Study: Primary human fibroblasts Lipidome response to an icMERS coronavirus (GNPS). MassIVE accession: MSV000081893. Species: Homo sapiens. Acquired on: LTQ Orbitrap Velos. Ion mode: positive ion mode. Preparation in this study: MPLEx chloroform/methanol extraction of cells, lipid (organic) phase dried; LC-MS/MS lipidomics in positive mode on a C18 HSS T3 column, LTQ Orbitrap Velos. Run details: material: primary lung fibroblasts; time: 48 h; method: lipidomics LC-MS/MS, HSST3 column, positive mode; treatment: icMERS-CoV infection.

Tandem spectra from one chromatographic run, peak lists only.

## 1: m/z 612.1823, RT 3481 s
285.009 [100] 149.045 [77] 287.006 [77] 357.067 [71] 221.084 [60] 355.069 [48] 299.061 [47] 286.010 [43] 239.094 [41] 301.059 [37] 402.982 [34] 356.070 [29] 281.051 [24] 223.080 [23] 420.993 [23] 167.055 [22] 283.048 [19] 241.091 [19] 300.062 [19] 346.974 [18] 151.041 [17] 222.084 [16] 240.095 [12] 344.976 [12] 282.052 [11] 225.043 [10] 401.984 [10] 400.982 [10] 266.998 [10] 268.995 [8] 150.044 [8] 417.035 [8] 418.995 [8] 345.976 [7] 419.995 [7] 169.052 [5]

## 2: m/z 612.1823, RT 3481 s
357.084 [100] 355.151 [75] 356.126 [66] 579.207 [10] 373.116 [6] 221.081 [5] 281.067 [5] 283.091 [4] 595.235 [4] 371.131 [4]

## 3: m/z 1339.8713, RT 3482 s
774.859 [100] 566.822 [45] 1322.077 [37] 775.876 [27] 773.067 [22] 1137.018 [21] 409.454 [20] 1176.497 [18] 1249.083 [17] 565.531 [15] 1098.159 [15] 760.928 [14] 1124.161 [14] 485.579 [11] 691.723 [11] 648.040 [10] 1277.240 [9] 1005.047 [9] 1280.305 [8] 956.989 [8] 786.975 [8] 1105.503 [7] 496.885 [7] 679.714 [7] 1308.203 [7] 1254.907 [6] 650.143 [6] 1244.340 [6] 813.111 [6] 801.092 [5] 1067.065 [5] 886.990 [5] 590.622 [5] 1107.956 [5] 296.269 [5] 617.584 [5]

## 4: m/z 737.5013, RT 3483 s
368.352 [100] 184.073 [39] 123.117 [18] 185.077 [14] 186.077 [10] 311.294 [8] 394.368 [5] 116.107 [4]

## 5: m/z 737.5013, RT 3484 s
368.383 [100] 184.050 [13] 613.598 [12] 690.750 [6] 185.005 [5]

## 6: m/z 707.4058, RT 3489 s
351.379 [100] 690.515 [48] 184.014 [39] 322.055 [30] 333.375 [28] 565.665 [22] 689.868 [21] 566.698 [13] 688.752 [9] 564.694 [5]

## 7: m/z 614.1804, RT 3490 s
357.067 [100] 359.065 [57] 358.067 [45] 287.006 [29] 356.070 [25] 355.069 [23] 149.045 [22] 301.058 [22] 223.081 [20] 221.084 [18] 239.094 [14] 241.091 [14] 151.041 [12] 285.009 [11] 222.084 [11] 419.032 [11] 286.010 [11] 299.061 [10] 283.048 [10] 402.983 [9] 288.006 [9] 404.980 [8] 167.055 [8] 300.061 [7] 289.003 [7] 302.059 [7] 422.992 [7] 417.034 [7] 303.056 [6] 346.973 [6] 240.095 [6] 403.982 [5] 281.051 [5] 420.991 [5] 282.051 [5] 493.051 [5]

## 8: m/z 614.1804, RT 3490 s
357.106 [100] 359.089 [69] 358.100 [53] 356.146 [31] 355.115 [20] 581.187 [10] 597.291 [7] 283.082 [6] 373.120 [5] 223.089 [4]

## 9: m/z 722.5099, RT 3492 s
184.083 [100] 185.056 [31] 663.625 [16] 186.023 [5]

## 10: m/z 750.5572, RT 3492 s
184.073 [100] 185.077 [28] 707.498 [19] 186.077 [16] 387.289 [14] 164.008 [13] 359.258 [9] 361.273 [8] 120.966 [6] 587.539 [5] 609.521 [5]

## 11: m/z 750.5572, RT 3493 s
707.599 [100] 392.351 [94] 390.337 [78] 364.312 [76] 184.041 [62] 732.680 [50] 387.343 [38] 609.708 [22] 359.306 [22] 361.331 [21] 663.528 [20] 185.004 [16] 412.414 [11] 186.078 [10] 708.453 [9] 626.647 [6] 627.713 [6] 365.312 [5] 587.744 [4]

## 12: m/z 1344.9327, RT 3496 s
760.789 [100] 761.758 [49] 980.829 [39] 1245.248 [39] 1142.253 [36] 550.462 [27] 979.827 [26] 831.661 [22] 768.859 [17] 1033.761 [17] 585.675 [13] 958.817 [10] 1170.586 [7] 798.673 [5]

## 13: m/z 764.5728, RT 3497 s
184.073 [100] 102.128 [59] 185.077 [24] 186.078 [11] 387.289 [4]

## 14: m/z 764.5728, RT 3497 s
184.087 [100] 378.412 [46] 185.074 [22] 387.392 [21] 746.751 [17] 406.484 [15] 623.690 [12] 663.589 [9] 186.029 [9] 579.740 [8]

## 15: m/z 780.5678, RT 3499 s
639.696 [100] 393.348 [52] 392.349 [42] 394.351 [31] 762.732 [26] 388.404 [24] 638.737 [15] 389.343 [14] 387.331 [12] 390.454 [6] 391.371 [6] 637.642 [6] 761.707 [5]

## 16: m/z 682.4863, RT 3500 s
665.621 [100] 664.803 [98] 626.703 [25] 646.737 [23] 502.606 [21] 409.420 [18] 584.702 [16] 537.697 [13] 629.541 [10] 549.640 [10] 399.454 [9] 562.703 [9] 559.743 [9] 354.399 [9] 569.177 [8] 215.170 [8] 541.959 [7] 622.568 [7] 660.313 [7] 414.291 [7] 509.575 [7] 673.161 [6] 650.787 [6] 324.352 [5] 561.715 [5] 297.330 [5] 538.679 [5] 624.477 [5] 647.389 [5] 316.274 [5] 608.626 [5] 422.762 [5] 264.308 [4] 551.562 [4] 625.468 [4] 592.962 [4]

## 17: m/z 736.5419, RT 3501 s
184.073 [100] 295.318 [37] 294.315 [34] 185.077 [25] 186.078 [10] 551.327 [8] 296.322 [8] 495.269 [4] 607.390 [4]

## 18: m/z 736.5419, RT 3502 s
663.537 [100] 184.045 [64] 295.356 [51] 294.332 [40] 185.008 [18] 701.722 [5] 186.120 [5] 607.508 [4]

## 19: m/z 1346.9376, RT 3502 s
1144.056 [100] 656.800 [70] 982.045 [52] 658.203 [44] 1330.263 [40] 1022.793 [28] 609.602 [27] 1097.469 [25] 1142.907 [22] 1329.087 [21] 1232.368 [19] 593.507 [19] 706.536 [11] 848.130 [8] 1116.956 [8] 932.040 [6] 1189.761 [5]

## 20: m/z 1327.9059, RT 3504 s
664.624 [100] 663.564 [59] 665.603 [59] 608.517 [33] 495.330 [31] 552.542 [27] 607.503 [26] 496.417 [21] 609.526 [10] 551.350 [10] 439.287 [7] 497.403 [6] 384.163 [6] 762.760 [6] 553.344 [5]

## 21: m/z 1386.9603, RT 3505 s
1021.970 [100] 1368.988 [60] 747.811 [57] 1184.029 [46] 1185.060 [43] 1241.323 [42] 1378.363 [42] 820.932 [33] 1082.136 [32] 1022.871 [14] 827.354 [11] 671.487 [9] 697.558 [6]

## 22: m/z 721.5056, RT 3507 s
184.024 [100] 580.638 [53] 579.623 [24] 185.075 [9]

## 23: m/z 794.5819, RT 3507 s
184.013 [100] 653.663 [86] 526.438 [14] 735.763 [9]

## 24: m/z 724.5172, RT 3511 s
184.073 [100] 311.294 [45] 681.480 [41] 185.076 [32] 186.078 [32] 164.008 [31] 361.273 [28] 495.242 [26] 120.966 [25] 553.333 [22] 609.396 [21] 327.064 [16] 496.266 [14] 364.258 [12] 561.524 [11] 279.269 [10] 552.330 [9] 551.317 [8] 608.391 [8] 109.101 [8] 583.515 [7] 308.113 [6] 449.219 [6] 226.804 [5] 353.652 [5] 331.872 [5] 145.997 [5] 184.206 [5] 622.844 [5] 612.696 [4] 633.545 [4] 364.701 [4]

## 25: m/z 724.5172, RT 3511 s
681.610 [100] 665.586 [65] 364.242 [41] 664.607 [24] 311.278 [24] 361.364 [16] 706.736 [12] 184.099 [12] 185.086 [8] 386.319 [7] 186.027 [5] 600.789 [5] 583.588 [5] 667.691 [5] 663.633 [4] 490.525 [4]

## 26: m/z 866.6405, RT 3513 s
681.802 [100] 184.011 [95] 185.055 [44] 611.616 [43] 506.473 [42] 848.901 [33] 204.143 [20] 806.703 [15] 784.753 [11] 849.862 [10] 735.690 [8] 262.108 [8] 835.015 [8] 683.681 [8] 808.865 [8] 554.524 [7] 612.586 [7] 563.826 [7] 779.775 [7] 807.848 [6] 186.132 [5] 815.622 [5] 584.507 [5] 526.364 [5] 617.859 [5] 830.923 [5] 505.405 [4] 577.772 [4]

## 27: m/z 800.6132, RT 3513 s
184.044 [100] 757.645 [77] 741.636 [23] 659.700 [15] 677.776 [7] 414.329 [7]

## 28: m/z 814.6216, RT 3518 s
184.031 [100] 184.995 [19] 629.728 [16] 796.810 [8] 186.033 [7]

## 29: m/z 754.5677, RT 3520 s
613.661 [100] 393.330 [37] 392.343 [22] 394.307 [20] 736.685 [15] 362.311 [9] 363.290 [6] 361.303 [5]

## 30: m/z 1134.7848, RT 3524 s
1091.093 [100] 630.850 [79] 498.656 [72] 1103.087 [59] 1117.282 [59] 768.504 [49] 946.653 [36] 605.759 [35] 773.636 [35] 850.813 [35] 784.910 [34] 972.831 [33] 774.689 [29] 548.559 [28] 1118.316 [28] 1008.082 [25] 891.144 [24] 968.023 [24] 1073.372 [23] 333.375 [23] 612.099 [21] 857.512 [20] 846.142 [20] 930.733 [18] 1096.105 [17] 1033.998 [15] 526.502 [15] 1043.002 [15] 473.461 [14] 613.546 [13] 421.338 [12] 525.736 [12] 606.861 [11] 586.661 [10] 940.841 [10] 683.001 [8]

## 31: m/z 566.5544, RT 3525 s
548.701 [100] 549.687 [20] 310.324 [6]

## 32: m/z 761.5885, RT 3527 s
184.046 [100] 185.002 [14] 294.347 [5]

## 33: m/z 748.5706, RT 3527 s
607.646 [100] 184.057 [35] 606.692 [12] 605.697 [8] 185.041 [7]

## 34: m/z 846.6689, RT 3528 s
661.720 [100] 184.053 [99] 787.649 [73] 788.830 [66] 705.713 [64] 591.733 [36] 828.798 [35] 507.530 [19] 309.386 [18] 786.840 [17] 590.659 [15] 283.328 [14] 829.831 [13] 552.475 [9] 508.428 [9] 814.853 [9] 663.565 [8] 660.867 [8] 685.282 [6] 811.996 [6] 589.645 [6] 664.970 [5] 601.661 [5] 659.952 [4] 748.683 [4]

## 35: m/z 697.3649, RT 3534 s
323.344 [100] 680.436 [67] 340.028 [27] 305.312 [18] 679.765 [16] 678.745 [6] 566.768 [5]

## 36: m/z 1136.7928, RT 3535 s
502.460 [100] 1119.004 [91] 311.328 [65] 1077.251 [61] 1078.978 [50] 498.412 [42] 528.201 [37] 569.807 [36] 714.621 [34] 255.278 [33] 480.287 [32] 1101.249 [31] 997.891 [30] 525.361 [29] 852.172 [26] 1094.791 [25] 431.497 [24] 795.015 [23] 307.298 [21] 1023.024 [21] 639.538 [20] 568.940 [20] 1040.176 [20] 1120.087 [19] 510.379 [18] 1036.266 [18] 581.575 [18] 704.786 [18] 769.686 [18] 1105.008 [17] 297.269 [16] 1089.165 [16] 526.465 [14] 1043.278 [14] 455.268 [14] 309.307 [13]

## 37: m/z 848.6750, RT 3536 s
707.746 [100] 789.717 [88] 184.081 [78] 830.834 [30] 790.853 [28] 663.888 [25] 789.064 [18] 246.172 [15] 785.725 [8] 665.771 [7] 831.870 [7] 810.835 [6] 750.882 [5] 813.897 [5] 786.887 [4] 661.965 [4]

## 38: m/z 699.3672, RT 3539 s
682.455 [100] 323.376 [62] 325.400 [35] 324.396 [33] 681.557 [31] 340.189 [13] 342.137 [12] 341.150 [10] 680.504 [6] 568.740 [5]

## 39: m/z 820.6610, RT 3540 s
184.031 [100] 679.665 [53] 761.703 [11] 552.489 [10] 635.706 [5] 565.703 [5] 762.744 [5]

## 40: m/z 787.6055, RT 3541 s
184.021 [100] 728.719 [16] 185.026 [14] 727.680 [9] 768.968 [5] 744.740 [4]
